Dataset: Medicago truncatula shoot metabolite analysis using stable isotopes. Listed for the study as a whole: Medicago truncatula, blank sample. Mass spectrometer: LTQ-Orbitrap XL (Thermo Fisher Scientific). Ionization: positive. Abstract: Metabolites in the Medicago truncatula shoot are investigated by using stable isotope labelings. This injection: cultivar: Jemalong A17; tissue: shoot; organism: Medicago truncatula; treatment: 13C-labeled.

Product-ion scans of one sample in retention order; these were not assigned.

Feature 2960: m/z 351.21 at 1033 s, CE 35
122.08 / 5
167.97 / 14
169.01 / 22
170.13 / 11
306.28 / 8
307.27 / 14
311.31 / 20
312.40 / 9
317.14 / 7
329.11 / 28
330.17 / 16
334.62 / 9
335.31 / 100
336.06 / 38

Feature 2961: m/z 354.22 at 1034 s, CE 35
122.15 / 5
123.16 / 7
169.05 / 23
169.99 / 24
307.21 / 14
308.24 / 17
309.18 / 7
312.34 / 9
318.18 / 9
330.15 / 9
331.06 / 7
335.53 / 8
336.27 / 100
337.08 / 35

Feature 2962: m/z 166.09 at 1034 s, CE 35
120.05 / 100
124.12 / 2
149.04 / 5

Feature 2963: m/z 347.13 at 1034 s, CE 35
135.03 / 3
167.14 / 4
185.12 / 20
203.19 / 13
206.14 / 3
207.16 / 3
285.27 / 27
301.12 / 100
302.17 / 4
311.25 / 8
328.48 / 19
329.22 / 83
330.29 / 18
337.77 / 5

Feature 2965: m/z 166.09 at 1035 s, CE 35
118.04 / 4
120.06 / 100
121.10 / 8
124.01 / 3
125.91 / 42
147.08 / 5
148.12 / 3
149.05 / 6

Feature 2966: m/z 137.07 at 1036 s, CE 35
81.12 / 5
89.99 / 100
91.00 / 4
95.01 / 6
109.13 / 3
118.91 / 6
119.98 / 7

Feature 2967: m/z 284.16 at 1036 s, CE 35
228.15 / 100
239.09 / 22
266.27 / 4

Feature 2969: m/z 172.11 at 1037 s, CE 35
127.09 / 100
128.14 / 12
132.00 / 8
133.07 / 3
156.10 / 4
157.05 / 8

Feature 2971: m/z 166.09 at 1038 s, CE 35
118.19 / 3
120.07 / 100
121.09 / 9
124.09 / 2
125.89 / 57
143.82 / 3
145.73 / 3
147.06 / 6
148.07 / 2
149.09 / 7

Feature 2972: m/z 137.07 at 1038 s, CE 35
81.04 / 5
89.99 / 100
91.10 / 4
95.06 / 7
109.07 / 3
118.96 / 5
120.08 / 7

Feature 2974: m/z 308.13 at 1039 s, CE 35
139.22 / 5
140.06 / 82
141.07 / 100
150.08 / 3
168.07 / 6
169.08 / 5
261.99 / 2
289.32 / 2
290.24 / 10
291.25 / 4

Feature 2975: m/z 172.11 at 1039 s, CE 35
117.01 / 3
127.08 / 100
128.12 / 13
132.03 / 9
133.02 / 3
145.18 / 2
156.06 / 6
157.12 / 9
